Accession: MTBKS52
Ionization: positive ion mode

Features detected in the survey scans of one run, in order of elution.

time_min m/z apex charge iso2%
14.92 113.521 1.0e1 - -
14.92 548.490 2.8e1 - -
14.92 691.422 1.8e1 - -
14.92 605.550 1.4e1 - -
14.93 286.898 1.9e1 - -
14.93 693.621 1.1e1 - -
14.93 567.523 1.0e1 - -
14.94 594.555 3.9e1 - -
14.94 608.565 3.8e1 - -
14.94 506.442 2.9e1 - -
14.94 101.016 2.5e1 - -
14.94 117.966 1.9e1 - -
14.94 692.643 1.7e1 - -
14.94 611.582 1.3e1 - -
14.94 580.157 1.2e1 - -
14.94 215.883 9.1e0 - -
14.95 223.985 3.7e1 - -
14.95 510.479 3.2e1 - -
14.95 536.481 3.2e1 - -
14.95 634.565 2.4e1 - -
14.95 482.439 2.1e1 - -
14.95 241.878 2.1e1 - -
14.95 549.490 1.8e1 - -
14.95 523.481 1.8e1 - -
14.95 656.563 1.4e1 - -
14.95 633.558 1.3e1 - -
14.95 527.489 1.0e1 - -
14.96 284.901 3.8e1 - -
14.96 578.524 3.2e1 - -
14.96 676.648 1.9e1 - -
14.96 137.968 1.6e1 - -
14.96 577.533 1.2e1 - -
14.96 639.087 1.2e1 - -
14.96 291.603 1.1e1 - -
14.96 571.455 1.0e1 - -
14.97 592.547 2.8e1 - -
14.97 560.471 2.6e1 - -
14.97 650.618 2.5e1 - -
14.97 492.436 2.2e1 - -
14.97 413.247 1.7e1 - -
14.97 542.179 1.5e1 - -
14.97 102.134 9.1e0 - -
14.98 518.436 2.8e1 - -
14.98 256.910 2.3e1 - -
14.98 566.526 4.3e1 - -
14.98 534.480 3.6e1 - -
14.98 510.467 3.1e1 - -
14.98 602.536 2.5e1 - -
14.98 660.614 1.8e1 - -
14.98 607.552 1.7e1 - -
14.98 640.631 9.1e0 - -
14.99 574.494 2.4e1 - -
14.99 591.543 1.9e1 - -
15.00 314.265 3.3e1 - -
15.00 532.451 2.5e1 - -
15.00 154.972 1.3e1 - -
15.00 631.546 1.2e1 - -
15.00 102.512 1.0e1 - -
15.01 620.564 3.4e1 - -
15.01 594.547 3.4e1 - -
15.01 314.270 3.3e1 - -
15.01 142.991 3.0e1 - -
15.01 652.595 1.7e1 - -
15.01 125.979 1.2e1 - -
15.01 429.341 8.1e0 - -
15.02 618.545 3.2e1 - -
15.02 482.435 2.5e1 - -
15.02 662.613 2.2e1 - -
15.02 447.217 2.1e1 - -
15.02 504.422 1.7e1 - -
15.02 686.609 1.7e1 - -
15.02 570.561 1.5e1 - -
15.02 468.250 8.2e0 - -
15.03 485.261 3.0e1 - -
15.03 449.244 2.6e1 - -
15.03 138.987 2.3e1 - -
15.03 245.874 4.6e1 - -
15.03 634.596 3.7e1 - -
15.03 620.576 3.1e1 - -
15.03 537.498 1.8e1 - -
15.03 689.618 1.5e1 - -
15.03 609.579 1.4e1 - -
15.04 520.454 3.3e1 - -
15.04 453.760 2.1e1 - -
15.04 526.496 2.1e1 - -
15.04 525.485 1.7e1 - -
15.04 558.477 1.7e1 - -
15.04 710.628 1.1e1 - -
15.05 603.375 2.4e1 - -
15.05 735.422 2.3e1 - -
15.06 508.240 4.6e1 - -
15.06 562.504 4.3e1 - -
15.06 114.022 2.6e1 - -
15.06 600.517 1.6e1 - -
15.06 156.994 1.5e1 - -
15.06 113.522 1.4e1 - -
15.06 499.484 1.3e1 - -
15.07 660.590 2.1e1 - -
15.08 182.966 5.3e1 - -
15.08 142.991 4.2e1 - -
15.08 650.613 2.3e1 - -
15.08 480.424 2.0e1 - -
15.08 100.965 1.7e1 - -
15.08 147.950 1.7e1 - -
15.08 577.510 1.7e1 - -
15.08 304.963 1.6e1 - -
15.08 501.322 7.1e0 - -
15.09 165.992 4.4e1 - -
15.09 634.574 3.7e1 - -
15.09 554.531 2.8e1 - -
15.09 484.464 1.8e1 - -
15.09 645.559 1.4e1 - -
15.09 693.643 1.2e1 - -
15.09 622.590 4.2e1 - -
15.09 610.583 2.9e1 - -
15.09 244.877 1.9e1 - -
15.09 641.078 1.3e1 - -
15.10 467.252 3.4e1 - -
15.10 603.521 1.6e1 - -
15.10 643.568 1.2e1 - -
15.11 142.996 4.4e1 - -
15.11 644.569 2.7e1 - -
15.11 156.992 2.3e1 - -
15.11 539.160 1.7e1 - -
15.11 468.430 1.6e1 - -
15.11 500.476 1.1e1 - -
15.11 102.514 1.1e1 - -
15.12 618.559 3.8e1 - -
15.12 608.575 3.8e1 1 -
15.12 628.539 2.1e1 - -
15.12 595.570 1.3e1 - -
15.12 659.593 1.3e1 - -
15.12 499.463 9.1e0 - -
15.13 536.490 4.5e1 - -
15.13 524.484 4.3e1 - -
15.13 634.583 3.7e1 - -
15.13 602.520 2.5e1 - -
15.13 302.965 2.4e1 - -
15.13 113.969 2.1e1 - -
15.13 128.954 7.8e0 - -
15.13 287.895 7.1e0 - -
15.14 284.903 4.2e1 - -
15.14 552.512 3.8e1 - -
15.14 650.623 3.1e1 - -
15.14 185.990 1.9e1 - -
15.14 704.670 1.5e1 - -
15.14 447.223 1.1e1 - -
15.14 291.614 9.1e0 - -
15.14 534.476 3.9e1 - -
15.14 546.472 3.1e1 - -
15.14 146.985 2.8e1 - -
15.14 619.564 2.3e1 - -
15.14 569.544 1.4e1 - -
15.14 273.163 1.4e1 - -
15.15 510.481 3.9e1 - -
15.15 256.906 2.7e1 - -
15.15 101.968 1.7e1 - -
15.15 167.987 1.7e1 - -
15.15 641.114 1.7e1 - -
15.15 553.525 1.6e1 - -
15.15 521.456 1.6e1 - -
15.15 111.783 1.4e1 - -
15.15 490.422 1.2e1 - -
15.16 574.503 3.4e1 - -
15.16 624.607 2.7e1 - -
15.16 611.594 1.7e1 - -
15.16 675.617 1.4e1 - -
15.16 170.099 8.1e0 - -
15.17 101.016 3.7e1 - -
15.17 594.555 3.4e1 - -
15.17 559.355 3.0e1 - -
15.17 286.898 2.5e1 - -
15.17 156.989 2.1e1 - -
15.17 111.282 9.1e0 - -
15.18 245.879 3.9e1 - -
15.18 636.613 3.2e1 - -
15.18 313.895 2.6e1 - -
15.18 561.483 1.7e1 - -
15.18 687.611 1.2e1 - -
15.19 618.543 3.0e1 - -
15.19 117.968 2.6e1 - -
15.19 537.497 2.4e1 - -
15.19 732.660 1.2e1 - -
15.20 515.325 4.7e1 - -
15.20 522.476 4.7e1 - -
15.20 144.985 4.6e1 - -
15.20 536.482 4.5e1 - -
15.20 142.993 4.1e1 - -
15.20 510.364 3.2e1 - -
15.20 453.756 3.1e1 - -
15.20 525.495 2.4e1 - -
15.20 612.547 1.9e1 - -
15.20 675.598 1.6e1 - -
15.20 215.128 1.0e1 - -
15.20 590.523 4.1e1 - -
15.20 630.565 3.3e1 - -
15.20 609.588 2.4e1 - -
15.20 124.093 1.2e1 - -
15.20 207.016 1.1e1 - -
15.21 554.533 3.8e1 - -
15.21 648.597 3.7e1 - -
15.21 596.571 3.5e1 - -
15.21 597.585 1.8e1 - -
15.21 101.973 1.7e1 - -
15.22 538.496 5.1e1 - -
15.22 494.779 2.4e1 - -
15.23 602.529 3.3e1 - -
15.23 314.271 2.2e1 - -
15.23 607.563 2.0e1 - -
15.23 509.246 1.6e1 - -
15.23 675.610 1.5e1 - -
15.23 472.298 1.5e1 - -
15.23 511.468 1.4e1 - -
15.23 124.974 1.2e1 - -
15.23 167.983 1.1e1 - -
15.24 471.308 5.7e1 - -
15.24 534.464 4.6e1 1 -
15.24 596.555 4.1e1 - -
15.24 508.457 3.9e1 - -
15.24 453.765 3.5e1 - -
15.24 563.505 3.0e1 - -
15.24 110.022 2.7e1 - -
15.24 623.580 2.5e1 - -
15.24 547.482 1.5e1 - -
15.24 580.167 1.1e1 - -
15.24 734.704 1.0e1 - -
15.25 223.986 4.5e1 - -
15.25 588.509 3.6e1 - -
15.25 575.497 2.4e1 - -
15.25 794.538 1.9e1 - -
15.25 706.676 1.6e1 - -
15.25 542.172 1.4e1 - -
15.25 273.159 1.3e1 - -
15.25 185.987 1.3e1 - -
15.25 608.579 5.1e1 - -
15.25 650.610 3.3e1 - -
15.25 702.639 2.0e1 - -
15.25 125.980 1.0e1 - -
15.25 746.683 9.1e0 - -
15.25 742.656 9.1e0 - -
15.26 536.488 5.1e1 - -
15.26 540.520 3.6e1 - -
15.26 625.595 1.8e1 - -
15.26 591.216 1.3e1 - -
15.26 113.966 1.3e1 - -
15.27 510.464 4.8e1 - -
15.27 632.573 4.6e1 - -
15.27 568.547 4.2e1 - -
15.27 526.487 3.7e1 - -
15.27 138.982 2.6e1 - -
15.27 338.333 1.8e1 - -
15.27 493.422 1.2e1 - -
15.28 508.238 4.8e1 - -
15.28 245.874 3.9e1 - -
15.28 617.560 2.0e1 - -
15.28 663.615 1.8e1 - -
15.28 113.523 1.5e1 - -
15.28 485.464 8.1e0 - -
15.29 566.529 5.8e1 - -
15.29 115.972 4.6e1 - -
15.29 546.475 2.9e1 - -
15.29 670.592 2.0e1 - -
15.29 544.451 2.0e1 - -
15.29 715.141 1.8e1 - -
15.29 523.465 1.8e1 - -
15.29 567.523 1.8e1 - -
15.29 685.608 1.5e1 - -
15.29 504.413 1.3e1 - -
15.30 580.547 5.4e1 - -
15.30 524.494 4.9e1 - -
15.30 101.513 4.3e1 - -
15.30 494.425 3.5e1 - -
15.30 244.885 2.2e1 - -
15.30 527.493 1.9e1 - -
15.30 102.513 1.6e1 - -
15.30 629.544 1.5e1 - -
15.30 182.190 1.4e1 - -
15.31 144.984 5.8e1 - -
15.31 562.498 5.0e1 - -
15.31 660.589 4.2e1 - -
15.31 508.457 3.7e1 - -
15.31 586.508 2.8e1 - -
15.31 795.508 2.4e1 - -
15.31 690.632 2.4e1 - -
15.31 581.524 2.2e1 - -
15.31 628.541 2.1e1 - -
15.31 521.463 1.7e1 - -
15.31 102.135 1.6e1 - -
15.31 720.671 1.4e1 - -
15.31 592.540 5.3e1 - -
15.31 223.989 4.4e1 - -
15.31 595.558 2.7e1 - -
15.31 492.422 2.3e1 - -
15.31 684.584 1.9e1 - -
15.31 149.028 1.0e1 - -
15.32 100.965 2.4e1 - -
15.32 702.626 2.2e1 - -
15.32 525.483 2.1e1 - -
15.32 413.250 2.0e1 - -
15.32 110.025 1.6e1 - -
15.32 483.440 1.1e1 - -
15.33 284.904 4.6e1 - -
15.33 165.993 4.4e1 - -
15.33 605.539 2.8e1 - -
15.33 570.564 2.1e1 - -
15.34 632.567 4.1e1 1 -
15.34 284.897 3.6e1 - -
15.34 496.460 3.5e1 - -
15.34 609.583 2.9e1 - -
15.34 178.994 1.1e1 - -
15.35 482.443 3.1e1 - -
15.35 794.517 2.3e1 - -
15.35 529.215 2.3e1 - -
15.35 110.022 2.1e1 - -
15.35 584.591 1.9e1 - -
15.36 576.509 4.9e1 - -
15.36 554.529 4.6e1 1 -
15.36 644.565 3.1e1 - -
15.36 103.964 2.3e1 - -
15.36 575.490 2.3e1 - -
15.36 522.475 5.6e1 - -
15.36 498.467 2.6e1 - -
15.36 679.649 1.5e1 - -
15.36 666.537 1.4e1 - -
15.37 582.564 4.2e1 - -
15.37 568.534 3.4e1 - -
15.37 591.524 3.0e1 - -
15.37 515.336 2.8e1 - -
15.37 450.365 2.2e1 - -
15.38 223.986 3.8e1 - -
15.38 650.620 3.6e1 - -
15.38 673.603 1.8e1 - -
15.38 185.987 1.2e1 - -
15.38 247.869 1.1e1 - -
15.38 154.967 1.0e1 - -
15.38 391.265 9.0e0 - -
15.39 548.480 5.2e1 - -
15.39 313.263 5.1e1 - -
15.39 621.584 3.1e1 - -
15.39 643.565 1.9e1 - -
15.39 256.913 1.6e1 - -
15.39 456.432 1.6e1 - -
15.39 101.972 1.5e1 - -
15.39 728.653 1.1e1 - -
15.39 727.629 8.1e0 - -
15.40 620.569 5.5e1 - -
15.40 520.464 3.5e1 1 -
15.40 113.522 1.8e1 - -
15.40 629.551 1.3e1 - -
15.40 137.966 1.0e1 - -
15.41 186.980 5.5e1 - -
15.41 551.505 2.9e1 - -
15.41 515.325 2.5e1 - -
15.41 480.425 2.2e1 - -
15.41 669.575 1.5e1 - -
15.41 302.892 1.1e1 - -
15.42 646.583 4.4e1 - -
15.42 520.457 3.7e1 1 -
15.42 703.636 1.4e1 - -
15.42 182.964 5.7e1 - -
15.42 574.501 5.3e1 - -
15.42 526.496 3.7e1 - -
15.42 581.547 3.3e1 - -
15.42 518.445 2.6e1 - -
15.42 628.535 2.6e1 - -
15.42 158.969 1.9e1 - -
15.42 468.428 1.8e1 - -
15.42 744.675 1.5e1 - -
15.42 728.626 1.3e1 - -
15.43 567.530 3.6e1 - -
15.43 539.507 3.2e1 - -
15.43 484.469 2.1e1 - -
15.43 677.633 1.5e1 - -
15.43 229.138 1.5e1 - -
15.43 736.707 6.3e0 - -
15.44 534.476 4.4e1 - -
15.44 672.591 3.4e1 - -
15.44 586.496 3.1e1 - -
15.44 506.443 2.9e1 - -
15.44 471.302 2.8e1 - -
15.45 620.576 5.2e1 - -
15.45 223.987 3.0e1 - -
15.45 927.159 2.2e1 1 -
15.45 675.615 2.0e1 - -
15.45 542.543 1.6e1 - -
15.45 478.411 1.6e1 - -
15.45 691.666 1.3e1 - -
15.46 618.552 4.8e1 - -
15.46 648.598 4.4e1 - -
15.46 284.904 3.4e1 - -
15.46 525.488 2.8e1 - -
15.46 626.616 1.8e1 - -
15.46 102.127 1.0e1 - -
15.47 582.563 4.7e1 - -
15.47 522.467 4.3e1 - -
15.47 589.517 2.5e1 - -
15.47 115.973 3.6e1 - -
15.47 674.605 3.3e1 - -
15.47 591.530 3.0e1 - -
15.47 427.281 2.9e1 - -
